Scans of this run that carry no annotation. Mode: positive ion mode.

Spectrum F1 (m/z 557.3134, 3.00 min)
- Big peaks (> 20 %): 481.2570 / 221.1348 / 177.1089 / 144.0764 / 133.0843 / 124.0805 / 102.0670
- Mid-size peaks (5–20 %): 555.6305 / 555.2892 / 437.2267 / 393.2089 / 385.1629 / 349.1819 / 305.1546 / 287.1381 / 277.0889 / 261.1263 / 243.1172 / 188.1001 / 178.1129 / 166.0870 / 160.0419 / 155.0984 / 146.0927 / 145.0827 / 120.0776 / 113.0557 / 111.0717

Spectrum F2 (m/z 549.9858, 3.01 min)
- Big peaks (> 20 %): 270.1764 / 185.1632 / 177.1107 / 155.0958 / 146.0938 / 144.0726 / 133.0848 / 124.0802 / 120.0812 / 102.0659
- Mid-size peaks (5–20 %): 441.2335 / 277.0920 / 233.0673 / 221.1307 / 213.1546 / 179.0635 / 178.1099 / 175.0945 / 174.0664 / 166.0898 / 160.0411 / 152.0569 / 137.0589 / 134.0862 / 131.0637 / 117.0884 / 111.0710 / 110.0709

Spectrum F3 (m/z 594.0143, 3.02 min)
- Big peaks (> 20 %): 177.1098 / 133.0845 / 124.0795 / 102.0667
- Mid-size peaks (5–20 %): 344.1688 / 343.1603 / 221.1362 / 188.1004 / 178.1150 / 175.0917 / 174.0717 / 166.0885 / 159.0976 / 155.0961 / 146.0922 / 144.0755 / 131.0659 / 117.0887
- Small peaks (≤ 5 %): 375.1932 / 327.1720 / 265.1598 / 199.1230 / 157.0912 / 152.0585 / 137.0633 / 120.0779 / 113.0595 / 111.0716

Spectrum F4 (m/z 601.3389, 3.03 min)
- Big peaks (> 20 %): 599.6565 / 184.0700 / 177.1101 / 144.0746 / 133.0842 / 124.0800
- Mid-size peaks (5–20 %): 599.3216 / 567.2918 / 437.2303 / 393.2068 / 349.1774 / 347.1621 / 325.1602 / 283.1747 / 265.1617 / 221.1361 / 210.1145 / 199.1185 / 188.1043 / 178.1130 / 166.0878 / 160.0438 / 159.0997 / 155.0952 / 147.0358 / 146.0918 / 134.0882 / 102.0660

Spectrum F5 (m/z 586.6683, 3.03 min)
- Big peaks (> 20 %): 481.2532 / 343.1590 / 221.1360 / 177.1091 / 146.0926 / 144.0756 / 133.0853 / 124.0803
- Mid-size peaks (5–20 %): 584.9678 / 558.0906 / 536.9198 / 490.9892 / 393.2050 / 319.1129 / 256.1317 / 243.1183 / 233.0683 / 229.1527 / 215.0992 / 199.0879 / 178.1129 / 153.0934 / 143.1114 / 133.0666 / 131.0713 / 129.0982 / 102.0643 / 95.0478

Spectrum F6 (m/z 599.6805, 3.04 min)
- Big peaks (> 20 %): 221.1347 / 184.0702 / 177.1098 / 166.0891 / 144.0756 / 133.0848 / 124.0787 / 102.0669
- Mid-size peaks (5–20 %): 596.3293 / 438.2339 / 393.2042 / 387.2106 / 331.1663 / 309.1915 / 297.1616 / 233.0681 / 228.1327 / 217.1008 / 204.0697 / 201.1163 / 199.0936 / 188.1057 / 177.1340 / 164.0972 / 146.0929 / 134.0880 / 131.0672 / 121.9914

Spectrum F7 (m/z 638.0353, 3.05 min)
- Big peaks (> 20 %): 177.1091 / 155.0970 / 144.0746 / 133.0836 / 124.0784 / 102.0657
- Mid-size peaks (5–20 %): 419.2121 / 265.1605 / 221.1347 / 199.1225 / 188.0997 / 175.0922 / 174.0712 / 166.0841 / 146.0921 / 134.0875 / 117.0880 / 111.0704
- Small peaks (≤ 5 %): 621.3227 / 602.0101 / 569.2966 / 507.2684 / 218.0928 / 168.1049 / 159.0991 / 137.0627 / 131.0667 / 103.0687

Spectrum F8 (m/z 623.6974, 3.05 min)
- Big peaks (> 20 %): 622.0186
- Mid-size peaks (5–20 %): 539.9966
- Small peaks (≤ 5 %): 558.0081 / 477.9807 / 475.9836 / 455.9791 / 415.9638 / 413.9695 / 393.9635 / 133.0838

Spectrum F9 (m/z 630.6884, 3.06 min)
- Big peaks (> 20 %): 393.2073 / 221.1351 / 177.1095 / 177.0287 / 144.0737 / 133.0847 / 124.0768 / 102.0676
- Mid-size peaks (5–20 %): 628.9954 / 628.6605 / 574.2331 / 569.3008 / 525.2844 / 483.2599 / 243.1194 / 240.1434 / 232.1211 / 227.1019 / 199.0914 / 190.1167 / 189.0408 / 188.1022 / 178.1109 / 166.0879 / 155.0989 / 120.0182 / 111.0688 / 89.0576

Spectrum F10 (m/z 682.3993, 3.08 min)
- Big peaks (> 20 %): 177.1099 / 146.0931 / 133.0845 / 124.0806 / 102.0660
- Mid-size peaks (5–20 %): 657.3398 / 622.0136 / 419.2205 / 393.2098 / 383.1902 / 232.1277 / 221.1349 / 203.1232 / 199.0939 / 188.1032 / 175.0952 / 174.0714 / 168.1047 / 166.0895 / 155.0984 / 151.0537 / 144.0763 / 134.0882 / 131.0660 / 122.0637 / 117.0876 / 113.0571 / 89.0595

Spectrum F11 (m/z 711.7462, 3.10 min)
- Big peaks (> 20 %): 221.1334 / 188.0993 / 177.1086 / 155.0961 / 146.0889 / 144.0735 / 133.0835 / 124.0774 / 102.0660
- Mid-size peaks (5–20 %): 479.2334 / 358.0391 / 353.1756 / 353.1449 / 349.1637 / 331.1715 / 309.1388 / 277.0992 / 271.1251 / 265.1556 / 239.1463 / 232.1287 / 210.1156 / 197.1032 / 166.0883 / 134.0860 / 122.0647 / 120.0787 / 113.0532

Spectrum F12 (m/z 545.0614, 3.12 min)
- Big peaks (> 20 %): 177.1084 / 166.0882 / 146.0905 / 144.0714 / 133.0835 / 124.0785 / 102.0660
- Mid-size peaks (5–20 %): 543.2888 / 515.2746 / 446.1870 / 331.1657 / 265.1503 / 249.0337 / 243.1144 / 217.1054 / 179.0513 / 175.0921 / 174.0663 / 168.0999 / 161.0580 / 152.0594 / 134.0879 / 126.0480 / 117.0867 / 115.0713 / 113.0605 / 111.0732 / 89.0573

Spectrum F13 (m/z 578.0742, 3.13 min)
- Big peaks (> 20 %): 177.1061 / 146.0889 / 133.0817 / 124.0759 / 102.0647
- Mid-size peaks (5–20 %): 221.1283 / 210.1102 / 196.0759 / 188.0972 / 168.1006 / 166.0835 / 159.0962 / 155.0927 / 152.0538 / 144.0716 / 134.0844 / 131.0646 / 115.0715 / 111.0694
- Small peaks (≤ 5 %): 551.2831 / 525.2676 / 254.1296 / 233.0603 / 218.0929 / 190.1125 / 160.0437 / 117.0873 / 89.0590

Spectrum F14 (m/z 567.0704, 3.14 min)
- Big peaks (> 20 %): 221.1314 / 177.1071 / 155.0938 / 146.0899 / 133.0818 / 129.0998 / 124.0756 / 102.0648
- Mid-size peaks (5–20 %): 349.1694 / 287.1307 / 278.1372 / 254.1388 / 240.0996 / 219.0883 / 199.0866 / 195.0818 / 193.1161 / 189.0340 / 188.0957 / 183.0560 / 178.1111 / 173.0907 / 152.0543 / 138.0282 / 131.0638 / 120.0443 / 117.0878 / 111.0703

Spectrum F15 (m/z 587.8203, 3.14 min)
- Big peaks (> 20 %): 177.1066 / 146.0880 / 133.0813 / 124.0762 / 102.0639
- Mid-size peaks (5–20 %): 221.1278 / 188.0961 / 175.0888 / 168.1037 / 166.0838 / 155.0944 / 144.0728 / 134.0847 / 129.0979 / 117.0852 / 111.0676
- Small peaks (≤ 5 %): 525.2660 / 353.1992 / 349.1703 / 233.0624 / 231.0935 / 199.1190 / 184.0653 / 178.1123 / 174.0661 / 159.0972 / 152.0567 / 137.0572

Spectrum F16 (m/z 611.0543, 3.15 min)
- Big peaks (> 20 %): 177.0944 / 146.0793 / 133.0729 / 124.0683 / 102.0574
- Mid-size peaks (5–20 %): 221.1172 / 188.0836 / 175.0769 / 174.0535 / 168.0911 / 166.0733 / 155.0832 / 144.0623 / 134.0762 / 131.0565 / 117.0796 / 111.0604
- Small peaks (≤ 5 %): 265.1389 / 254.1150 / 232.1105 / 199.0755 / 193.0905 / 160.0284 / 152.0443 / 142.0756 / 137.0500 / 115.0639 / 113.0493

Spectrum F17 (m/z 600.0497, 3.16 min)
- Big peaks (> 20 %): 177.0941 / 133.0723 / 124.0685 / 102.0575
- Mid-size peaks (5–20 %): 481.1951 / 221.1151 / 199.1032 / 188.0828 / 178.0973 / 168.0915 / 166.0721 / 155.0837 / 149.0715 / 146.0801 / 144.0623 / 137.0501 / 134.0766 / 131.0557 / 117.0792 / 111.0605
- Small peaks (≤ 5 %): 595.2695 / 265.1387 / 254.1157 / 235.1144 / 204.0551 / 189.0202 / 160.0296 / 119.0237

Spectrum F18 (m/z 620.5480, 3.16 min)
- Big peaks (> 20 %): 557.9587 / 539.9504 / 477.9402 / 475.9449 / 393.9311 / 177.0941 / 146.0792 / 133.0725 / 124.0684 / 102.0575
- Mid-size peaks (5–20 %): 540.9542 / 457.9366 / 455.9397 / 415.9291 / 413.9360 / 395.9236 / 373.9274 / 351.9244 / 331.9200 / 289.9135 / 221.1169 / 175.0765 / 168.0892 / 166.0723 / 155.0835 / 144.0620 / 134.0764 / 131.0575

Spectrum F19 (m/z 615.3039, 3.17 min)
- Big peaks (> 20 %): 177.0945 / 166.0726 / 146.0792 / 144.0628 / 133.0724 / 124.0672 / 102.0577
- Mid-size peaks (5–20 %): 569.2553 / 567.2389 / 463.2014 / 437.1874 / 393.1661 / 349.1448 / 347.1337 / 265.1368 / 232.1053 / 221.1142 / 218.0793 / 212.1122 / 210.0983 / 196.0670 / 188.0848 / 184.0549 / 182.0408 / 175.0766 / 168.0903 / 155.0824 / 117.0796

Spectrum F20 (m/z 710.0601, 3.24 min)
- Big peaks (> 20 %): 177.0829 / 133.0645 / 124.0607 / 102.0510
- Mid-size peaks (5–20 %): 221.1023 / 199.0933 / 190.0895 / 175.0672 / 168.0775 / 166.0619 / 155.0731 / 146.0701 / 144.0529 / 131.0473 / 117.0719
- Small peaks (≤ 5 %): 265.1214 / 232.0919 / 210.0840 / 201.0828 / 188.0700 / 178.0859 / 161.0887 / 159.0734 / 157.0569 / 137.0412 / 134.0681 / 113.0399 / 111.0543

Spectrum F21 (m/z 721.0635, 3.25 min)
- Big peaks (> 20 %): 177.0829 / 146.0700 / 133.0641 / 124.0600 / 102.0508
- Mid-size peaks (5–20 %): 221.1023 / 199.0924 / 175.0653 / 168.0783 / 166.0615 / 155.0730 / 144.0530 / 131.0481 / 117.0722
- Small peaks (≤ 5 %): 393.1429 / 265.1197 / 201.0768 / 190.0875 / 188.0731 / 178.0857 / 161.0901 / 159.0751 / 152.0338 / 137.0401 / 134.0670 / 115.0574 / 113.0421 / 111.0552

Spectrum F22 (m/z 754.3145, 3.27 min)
- Big peaks (> 20 %): 177.1383 / 155.1219 / 146.1153 / 133.1059 / 124.0992 / 102.0830
- Mid-size peaks (5–20 %): 221.1711 / 199.1537 / 175.1207 / 168.1314 / 166.1138 / 144.0984 / 134.1094 / 131.0886 / 117.1080 / 113.0760
- Small peaks (≤ 5 %): 309.2346 / 265.2026 / 232.1644 / 219.1537 / 210.1473 / 190.1493 / 188.1309 / 178.1416 / 159.1252 / 115.0929 / 111.0908

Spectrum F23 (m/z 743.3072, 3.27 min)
- Big peaks (> 20 %): 177.1389 / 146.1156 / 133.1059 / 124.0987 / 102.0824
- Mid-size peaks (5–20 %): 265.2018 / 221.1699 / 199.1550 / 178.1403 / 175.1222 / 168.1308 / 166.1135 / 155.1226 / 144.0975 / 131.0885 / 117.1080 / 115.0908 / 113.0763
- Small peaks (≤ 5 %): 243.1907 / 222.1707 / 219.1550 / 190.1457 / 182.0865 / 159.1241 / 157.1101 / 134.1084 / 125.1086 / 89.0730

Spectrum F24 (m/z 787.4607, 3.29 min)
- Big peaks (> 20 %): 177.1657 / 146.1376 / 133.1262 / 124.1185 / 102.0983
- Mid-size peaks (5–20 %): 221.2051 / 199.1848 / 175.1480 / 168.1571 / 166.1402 / 155.1459 / 144.1195 / 131.1085 / 117.1264
- Small peaks (≤ 5 %): 309.2799 / 265.2422 / 190.1769 / 188.1599 / 178.1694 / 159.1500 / 147.1397 / 134.1298 / 115.1098 / 113.0934 / 111.1068

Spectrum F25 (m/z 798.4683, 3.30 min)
- Big peaks (> 20 %): 177.1652 / 155.1465 / 146.1379 / 133.1261 / 124.1182 / 102.0982
- Mid-size peaks (5–20 %): 221.2048 / 199.1848 / 188.1596 / 175.1475 / 168.1580 / 166.1404 / 159.1492 / 144.1197 / 134.1291 / 131.1080 / 117.1257 / 113.0940
- Small peaks (≤ 5 %): 265.2430 / 232.1995 / 219.1879 / 210.1799 / 190.1769 / 178.1695 / 157.1335 / 137.1032 / 115.1102 / 111.1060

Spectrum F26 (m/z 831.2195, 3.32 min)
- Big peaks (> 20 %): 177.1062 / 146.0889 / 133.0814 / 124.0764 / 102.0640
- Mid-size peaks (5–20 %): 265.1548 / 221.1301 / 199.1187 / 190.1132 / 175.0894 / 168.1005 / 166.0833 / 155.0941 / 144.0715 / 134.0839 / 131.0653 / 117.0867 / 113.0546
- Small peaks (≤ 5 %): 309.1812 / 219.1134 / 212.1263 / 210.1079 / 203.1198 / 188.0961 / 178.1077 / 159.0961 / 157.0793 / 111.0689

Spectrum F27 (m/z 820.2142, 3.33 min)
- Big peaks (> 20 %): 221.1298 / 177.1058 / 155.0936 / 146.0883 / 133.0815 / 124.0765 / 102.0643
- Mid-size peaks (5–20 %): 219.1149 / 199.1182 / 188.0962 / 178.1097 / 175.0895 / 168.0998 / 144.0713 / 134.0847 / 131.0656 / 117.0865 / 113.0558
- Small peaks (≤ 5 %): 459.2697 / 353.1997 / 309.1782 / 265.1562 / 212.1252 / 182.0536 / 166.0833 / 161.1110 / 156.0982 / 111.0680

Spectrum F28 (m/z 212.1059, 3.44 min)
- Big peaks (> 20 %): 207.0066 / 188.9996 / 161.9789 / 145.0144 / 133.0488 / 105.0568
- Mid-size peaks (5–20 %): 208.0091 / 206.9641 / 192.9910 / 190.0013 / 179.9817 / 163.0247 / 159.0997 / 149.0184 / 146.0159 / 145.0440 / 137.0077 / 134.0520 / 129.9174 / 126.9889 / 123.0651 / 109.9168 / 106.0598 / 105.0272 / 104.0451 / 103.0408 / 101.9738 / 95.0775

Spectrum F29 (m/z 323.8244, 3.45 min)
- Big peaks (> 20 %): 305.1540 / 211.0501 / 173.0415 / 171.0109 / 153.0023 / 134.0542 / 133.0486 / 105.0550
- Mid-size peaks (5–20 %): 275.1237 / 207.0327 / 207.0064 / 202.8471 / 193.0389 / 184.9907 / 178.0018 / 177.0461 / 169.0664 / 165.9665 / 165.0606 / 153.0682 / 149.0563 / 138.9925 / 135.9093 / 133.0282 / 132.9893 / 121.0482 / 95.0794 / 91.0412

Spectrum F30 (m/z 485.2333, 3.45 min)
- Big peaks (> 20 %): 375.0638 / 339.0431 / 243.0245 / 225.0127 / 207.0062 / 188.9998 / 152.0396 / 133.0480
- Mid-size peaks (5–20 %): 452.8574 / 408.1472 / 353.1548 / 335.1284 / 331.1730 / 241.0182 / 233.0365 / 218.0724 / 198.1611 / 187.0728 / 185.0151 / 177.0916 / 175.1061 / 175.0628 / 159.9859 / 158.0959 / 155.0527 / 125.0521 / 124.0625 / 100.9807

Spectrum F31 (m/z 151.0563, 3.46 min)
- Big peaks (> 20 %): 133.0486 / 106.0601 / 105.0564 / 103.0422 / 92.0464 / 91.0435
- Mid-size peaks (5–20 %): 108.0763 / 107.0717 / 104.0444 / 74.8879
- Small peaks (≤ 5 %): 151.0579 / 135.1411 / 134.0481 / 132.8701 / 129.8449 / 123.0641 / 122.0453 / 107.8653 / 106.8993 / 102.9920 / 102.9194 / 92.8866 / 91.0093 / 89.0254 / 80.9630 / 80.0286 / 79.0889 / 67.0950

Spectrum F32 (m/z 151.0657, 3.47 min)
- Big peaks (> 20 %): 106.0660 / 105.0633 / 91.0488
- Mid-size peaks (5–20 %): 151.0654 / 133.0578 / 107.0797 / 107.0396 / 104.0499 / 103.0481 / 92.0527 / 84.9013 / 83.9188
- Small peaks (≤ 5 %): 123.0718 / 108.0807

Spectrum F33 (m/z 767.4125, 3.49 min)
- Big peaks (> 20 %): 727.3455 / 573.2385 / 572.2792 / 569.2970 / 525.2383 / 331.1498 / 284.1217 / 254.1285 / 243.1041 / 232.1129 / 221.1086 / 219.0695 / 210.1049 / 196.0711 / 192.0860 / 188.0905 / 182.0468 / 177.1012 / 166.0781 / 155.0911 / 152.0451 / 146.0813 / 144.0679 / 133.0780 / 131.0486 / 124.0741 / 102.0618
- Mid-size peaks (5–20 %): 237.8626

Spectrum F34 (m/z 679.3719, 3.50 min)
- Big peaks (> 20 %): 621.9922 / 613.3257 / 542.2750 / 525.2516 / 481.2315 / 303.0922 / 284.1205 / 277.0783 / 265.1410 / 262.1080 / 240.1019 / 233.0612 / 232.1156 / 221.1209 / 219.0998 / 210.0990 / 204.0600 / 189.0338 / 188.0937 / 177.1017 / 168.0947 / 146.0868 / 144.0695 / 133.0792 / 124.0742 / 117.0821 / 102.0635
- Mid-size peaks (5–20 %): 433.2103

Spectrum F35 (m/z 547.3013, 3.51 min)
- Big peaks (> 20 %): 233.0537 / 196.0744 / 177.1030 / 166.0814 / 146.0871 / 144.0694 / 137.0578 / 133.0786 / 124.0745 / 102.0622
- Mid-size peaks (5–20 %): 393.1858 / 362.1649 / 353.1583 / 349.1595 / 311.0972 / 277.0834 / 240.0972 / 218.0871 / 189.0369 / 174.0663 / 161.0385 / 159.0920 / 147.0314 / 143.0598 / 138.0232 / 136.0573 / 131.0701 / 131.0525

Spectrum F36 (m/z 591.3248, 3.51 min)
- Big peaks (> 20 %): 232.1165 / 196.0757 / 177.1022 / 175.0786 / 166.0824 / 146.0871 / 144.0686 / 133.0784 / 124.0744 / 102.0620
- Mid-size peaks (5–20 %): 525.2501 / 481.2368 / 437.2094 / 393.1895 / 262.1086 / 251.0704 / 240.0989 / 218.0878 / 210.1056 / 204.0603 / 189.0328 / 188.0944 / 179.1187 / 174.0607 / 138.0284 / 137.0540 / 131.0521 / 111.0632

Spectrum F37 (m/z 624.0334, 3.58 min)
- Big peaks (> 20 %): 622.0288
- Mid-size peaks (5–20 %): 540.0043 / 477.9875
- Small peaks (≤ 5 %): 624.0303 / 558.0143 / 475.9917 / 455.9870 / 415.9727 / 393.9702 / 331.9539

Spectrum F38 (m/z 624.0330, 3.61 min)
- Big peaks (> 20 %): 622.0287
- Mid-size peaks (5–20 %): 540.0051 / 477.9878
- Small peaks (≤ 5 %): 624.0313 / 558.0150 / 475.9919 / 455.9870 / 415.9706 / 413.9769 / 393.9699

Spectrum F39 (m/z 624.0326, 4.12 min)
- Big peaks (> 20 %): 622.0286
- Mid-size peaks (5–20 %): 558.0151 / 540.0052 / 477.9889
- Small peaks (≤ 5 %): 624.0314 / 541.0076 / 475.9919 / 455.9852 / 393.9701

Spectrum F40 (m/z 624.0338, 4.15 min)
- Big peaks (> 20 %): 622.0284
- Mid-size peaks (5–20 %): 540.0058 / 477.9874
- Small peaks (≤ 5 %): 624.0318 / 558.0162 / 475.9919 / 455.9872 / 413.9756 / 393.9697

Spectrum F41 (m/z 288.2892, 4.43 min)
- Big peaks (> 20 %): 288.2915
- Mid-size peaks (5–20 %): 274.8154 / 271.2452 / 270.2818 / 254.9901 / 249.1172 / 244.1786 / 223.9925 / 210.0992 / 206.9271 / 194.0355 / 190.1017 / 189.0180 / 184.1174 / 173.0366 / 171.1123 / 163.0400 / 162.8979 / 133.1045 / 133.0661 / 131.0872 / 124.0894 / 113.9068 / 107.0895 / 106.0879 / 105.0696
- Small peaks (≤ 5 %): 184.0715 / 131.0031

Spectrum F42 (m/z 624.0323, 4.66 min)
- Big peaks (> 20 %): 622.0290
- Mid-size peaks (5–20 %): 540.0055
- Small peaks (≤ 5 %): 624.0325 / 558.0154 / 477.9877 / 475.9934 / 455.9866 / 415.9700 / 413.9753 / 393.9694 / 331.9536

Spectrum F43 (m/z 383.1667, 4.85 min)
- Big peaks (> 20 %): 331.1292 / 175.0153
- Mid-size peaks (5–20 %): 313.2056 / 275.0682 / 231.0766 / 227.0481
- Small peaks (≤ 5 %): 359.2358 / 331.0251 / 330.7973 / 313.1197 / 305.7204 / 301.2292 / 299.0081 / 284.0925 / 270.0743 / 251.1259 / 227.8585 / 222.0066 / 194.9558 / 193.0249 / 192.0828 / 185.1057 / 184.0715 / 167.1802 / 155.0686 / 147.1185 / 147.0776 / 129.0715

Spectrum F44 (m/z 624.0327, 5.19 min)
- Big peaks (> 20 %): 622.0291
- Mid-size peaks (5–20 %): 540.0053 / 477.9893
- Small peaks (≤ 5 %): 624.0316 / 558.0158 / 541.0054 / 475.9927 / 455.9861 / 415.9718 / 413.9772 / 393.9710 / 331.9546

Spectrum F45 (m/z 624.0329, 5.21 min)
- Big peaks (> 20 %): 622.0292
- Mid-size peaks (5–20 %): 540.0062
- Small peaks (≤ 5 %): 624.0331 / 558.0154 / 541.0084 / 477.9883 / 475.9923 / 455.9881 / 413.9760 / 393.9699

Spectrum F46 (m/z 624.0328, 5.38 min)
- Big peaks (> 20 %): 622.0287
- Mid-size peaks (5–20 %): 540.0046 / 477.9888
- Small peaks (≤ 5 %): 624.0333 / 558.0149 / 475.9927 / 455.9879 / 415.9725 / 413.9769 / 393.9698 / 331.9531

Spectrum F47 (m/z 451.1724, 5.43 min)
- Big peaks (> 20 %): 451.1678 / 311.2572
- Mid-size peaks (5–20 %): 402.3395 / 382.8220 / 365.0747 / 286.0523 / 282.2756 / 280.2681 / 280.1626 / 277.9345 / 248.0169 / 237.0590 / 228.9037 / 223.1393 / 218.9428 / 211.0591 / 205.9957 / 199.1747 / 184.0703 / 164.9668 / 162.9485 / 155.0082 / 140.0708 / 137.0176 / 111.1172 / 98.9806 / 93.0687 / 51.0467

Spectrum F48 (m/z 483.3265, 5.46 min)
- Big peaks (> 20 %): 184.0737
- Mid-size peaks (5–20 %): 483.3246 / 185.0760 / 124.9999 / 104.1071
- Small peaks (≤ 5 %): 464.3130 / 339.2804 / 299.2581 / 258.1097 / 166.0613

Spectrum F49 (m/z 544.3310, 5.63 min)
- Big peaks (> 20 %): 483.2404 / 184.0710
- Mid-size peaks (5–20 %): 542.3099 / 484.2420 / 185.0749 / 124.9991 / 104.1059
- Small peaks (≤ 5 %): 337.2697 / 186.0738 / 146.9786 / 105.1064

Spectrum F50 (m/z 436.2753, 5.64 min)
- Big peaks (> 20 %): 282.2771 / 265.2662 / 264.2645
- Mid-size peaks (5–20 %): 436.2744 / 432.3419 / 362.2430 / 361.7365 / 341.1174 / 337.2005 / 319.1863 / 283.2794 / 235.2291 / 223.0055 / 200.0004 / 185.0723 / 184.0740 / 182.0383 / 167.1392 / 160.0740 / 155.0098 / 140.0672 / 124.9984 / 124.0158 / 121.0966 / 110.0976 / 100.0870 / 98.9823 / 95.0822

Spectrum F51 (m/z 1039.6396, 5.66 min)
- Big peaks (> 20 %): 521.3268 / 520.3252 / 184.0686
- Mid-size peaks (5–20 %): 1039.6403 / 104.1042
- Small peaks (≤ 5 %): 522.3298 / 502.3136

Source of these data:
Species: Homo sapiens
MS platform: maXis
Preparation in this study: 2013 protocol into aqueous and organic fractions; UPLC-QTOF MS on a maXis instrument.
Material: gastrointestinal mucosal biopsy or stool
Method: organic extract, maXis
Study: Human dataset
Accession: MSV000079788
